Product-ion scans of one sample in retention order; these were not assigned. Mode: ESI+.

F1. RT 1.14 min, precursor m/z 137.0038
95.009 100
86.995 69
95.999 50
104.017 43
77.983 34
86.003 16
97.003 14
89.997 11
94.933 10
99.100 10
116.007 9
134.910 8
97.994 7
105.008 7
108.960 7
72.991 6
118.972 6
72.933 6
76.873 5

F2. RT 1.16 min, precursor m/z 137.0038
95.999 100
95.010 99
104.012 66
86.992 64
86.003 39
97.005 37
77.989 25
125.010 20
94.989 14
87.930 13
117.999 12
105.016 10
86.097 9
108.010 8
116.965 8
120.978 7
78.965 7

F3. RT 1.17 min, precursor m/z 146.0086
95.009 100
95.999 62
86.994 41
90.948 37
104.014 22
72.938 16
86.003 14
134.925 11
87.062 10
88.951 9
107.006 8
76.998 8
115.977 8
138.934 7
78.977 7
74.977 7
91.948 5
135.916 5
108.958 4
120.963 4
116.914 4

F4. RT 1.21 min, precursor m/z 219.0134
159.009 100
143.983 34
134.956 15
219.012 15
152.966 13
80.990 12
78.997 10
99.003 9
140.998 9
125.980 8
119.935 7
90.948 6
168.925 6
162.001 5
158.954 5

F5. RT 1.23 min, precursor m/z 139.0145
97.007 100
88.993 37
78.999 27
86.992 25
109.013 19
87.997 17
79.021 14
122.968 13
95.104 13
118.017 12
108.977 12
95.011 11
104.959 11
124.964 11
120.982 10
96.006 10
97.996 9
127.004 9
127.953 8
117.015 7
104.997 7
86.002 6

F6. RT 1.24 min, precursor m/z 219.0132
159.008 100
143.983 54
79.023 23
152.969 21
134.958 21
140.997 16
125.975 13
122.986 10
157.014 10
219.013 10
133.959 9
97.007 6
99.003 6
78.997 6
200.993 6
204.951 5
90.949 5
119.932 5
120.000 5
203.988 4
190.958 4

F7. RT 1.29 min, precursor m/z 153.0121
97.009 100
78.996 45
108.990 27
90.984 18
118.017 18
141.018 14
109.009 11
140.964 11
110.021 11
135.923 8
122.967 8
116.928 8
88.989 7
132.011 7
99.014 7
136.968 7
79.023 6
150.967 6
139.003 6
101.013 6
104.960 6
104.995 5

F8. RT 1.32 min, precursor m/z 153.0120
97.008 100
78.996 44
123.004 20
118.019 15
90.949 13
141.988 13
72.986 13
95.010 10
74.926 10
110.017 10
101.014 10
140.946 9
79.012 9
104.959 9
141.021 9
100.945 8
140.980 8
126.975 8
116.928 7
113.965 6
138.999 6
108.989 6

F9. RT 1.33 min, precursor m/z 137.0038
95.008 100
95.999 96
86.991 49
104.011 40
107.002 36
78.998 24
86.007 22
77.993 20
116.005 19
87.038 18
85.993 15
107.127 14
78.962 12
71.933 11
86.030 11
74.013 10
105.005 9
79.023 8

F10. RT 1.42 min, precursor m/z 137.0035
95.009 100
86.993 62
95.999 41
77.984 19
104.016 17
116.008 15
76.999 9
80.011 9
78.990 9
74.012 8
125.014 8
86.004 7
123.969 7

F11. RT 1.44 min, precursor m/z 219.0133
159.007 100
143.983 40
134.956 26
140.998 18
152.968 13
79.020 12
104.976 7
133.913 7
90.948 6
201.005 5
154.954 5
80.995 5
168.952 4
100.914 4

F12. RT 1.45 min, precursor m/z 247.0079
159.007 100
187.003 67
143.012 47
143.984 38
168.992 35
171.907 32
186.927 24
124.999 20
153.894 20
90.903 17
168.917 13
108.912 9
189.916 8
204.943 7
126.928 7
166.999 7
142.974 7
97.007 6
124.956 6
171.981 6
140.996 5
92.957 5

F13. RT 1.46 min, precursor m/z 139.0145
97.008 100
78.996 39
97.996 31
125.958 21
104.966 20
95.996 18
79.023 14
95.009 13
78.970 13
70.000 11
100.998 11
116.005 11
69.979 11
99.003 11
106.010 9
122.972 9
90.977 9
109.041 8
86.003 7
106.975 7
126.988 6

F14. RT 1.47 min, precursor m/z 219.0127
159.008 100
143.983 41
134.957 27
152.967 24
140.996 24
79.019 9
196.955 7
122.987 7
99.005 6
219.012 6
158.959 5
97.007 5
143.002 5
155.961 4
186.938 4
90.948 4
155.025 4

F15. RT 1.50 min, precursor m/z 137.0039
95.008 100
104.011 59
86.993 47
96.000 31
86.000 30
77.992 29
116.005 19
116.148 18
96.989 18
78.015 16
74.953 15
88.000 15
86.121 15
106.983 13
93.004 11
80.012 10
118.947 10

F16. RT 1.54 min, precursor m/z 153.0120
97.008 100
101.013 15
141.019 15
140.981 14
143.967 13
125.952 11
121.087 10
78.993 9
132.016 8
79.022 8
104.998 7
123.992 7
142.996 6
118.017 6
124.986 5
108.959 5
120.989 5
136.944 5
105.964 5
90.981 4

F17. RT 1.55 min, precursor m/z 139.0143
97.008 100
78.997 69
118.018 54
104.953 35
86.005 32
107.945 28
79.020 23
108.990 23
109.009 22
86.992 22
87.993 19
94.968 13

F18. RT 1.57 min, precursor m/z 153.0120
97.007 100
78.996 48
123.009 26
90.980 25
110.018 22
101.014 19
108.955 17
132.013 16
141.986 15
104.996 12
90.950 10
142.025 9
153.009 9
140.985 8
91.951 7
109.012 7
70.940 7
74.929 7
94.977 7
122.967 7
108.993 6
87.906 6

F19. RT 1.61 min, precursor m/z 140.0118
97.008 100
99.005 27
78.996 24
104.960 20
87.046 18
125.976 17
94.974 13
125.003 13
108.970 12

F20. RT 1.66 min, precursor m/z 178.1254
91.054 100
119.050 24
178.125 22
174.988 21
148.004 13
97.006 12
95.010 10
96.006 10
159.011 9
140.011 6
104.014 6
156.976 5
118.000 4
142.976 4

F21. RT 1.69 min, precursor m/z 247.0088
159.008 100
187.002 56
143.013 39
143.983 33
171.907 29
186.927 28
168.990 23
125.001 22
153.895 19
168.918 18
189.913 9
108.914 8
140.990 7
204.938 6
126.927 5
97.005 4
74.930 4
116.975 4

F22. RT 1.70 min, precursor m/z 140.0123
97.008 100
99.004 74
124.998 41
104.960 35
110.984 31
125.975 26
101.005 24
102.995 23
80.997 22
94.987 22
104.016 20
117.015 20
123.975 17
78.996 16
79.021 11
120.067 10

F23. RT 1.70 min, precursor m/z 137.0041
104.013 100
86.992 79
95.999 77
95.009 76
76.998 22
106.008 13
116.005 12
86.905 12
103.986 12
77.988 10
100.000 9
125.013 8
87.924 8

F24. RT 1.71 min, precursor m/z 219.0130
159.007 100
143.985 54
134.959 26
140.997 19
219.010 11
90.947 9
152.967 8
99.001 7
150.952 6
78.997 6
109.004 5
140.965 5
168.958 5
110.077 5
158.958 4
139.003 4

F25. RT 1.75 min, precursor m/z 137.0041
95.010 100
95.999 68
104.015 38
86.995 36
86.003 11
116.006 8
105.014 7
74.013 6
78.012 4

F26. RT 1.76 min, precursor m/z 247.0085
159.008 100
187.002 85
186.929 60
168.990 59
143.014 34
171.904 27
168.915 27
143.983 26
140.998 24
189.912 23
153.897 20
125.001 12
161.009 8
125.973 8
204.940 7
79.012 6
106.923 6
126.995 5
191.910 4
117.916 4

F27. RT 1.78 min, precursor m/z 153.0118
97.008 100
78.994 48
118.016 29
123.000 24
140.982 19
88.993 18
110.022 15
93.993 13
108.989 12
88.941 11
150.940 11
87.959 11
90.929 11
102.980 10
104.989 10
100.937 10
108.940 9
104.960 8
124.984 7
115.018 7
123.978 7
111.021 6

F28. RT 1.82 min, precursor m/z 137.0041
86.992 100
95.999 94
95.010 72
104.016 67
77.989 50
86.003 23
87.910 13
76.996 12
84.022 12
97.006 11
109.010 10
78.991 10
87.122 10
87.998 9
113.963 8
116.008 8
125.011 8
86.927 5

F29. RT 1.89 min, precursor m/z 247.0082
186.927 100
187.002 90
159.007 76
143.013 56
171.906 45
143.982 43
153.895 40
168.992 37
168.918 35
125.001 25
140.995 20
189.919 16
161.978 11
97.008 10
166.996 9
161.019 8
126.927 7
204.940 6
92.900 6
141.018 5
93.986 5
187.924 5

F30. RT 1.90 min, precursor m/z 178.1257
91.054 100
97.006 51
159.009 48
174.985 46
96.007 43
87.003 32
142.975 31
178.126 29
89.043 24
118.004 20
95.010 19
148.000 18
119.048 16
126.013 16
87.999 16
174.952 13
78.995 12
104.019 12
97.997 11
127.010 11
116.008 9
140.013 8

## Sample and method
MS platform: Maxis II HD Bruker q-TOF
Study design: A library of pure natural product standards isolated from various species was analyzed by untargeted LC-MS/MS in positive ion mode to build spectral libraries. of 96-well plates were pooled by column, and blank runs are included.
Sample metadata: run type: standard
Study: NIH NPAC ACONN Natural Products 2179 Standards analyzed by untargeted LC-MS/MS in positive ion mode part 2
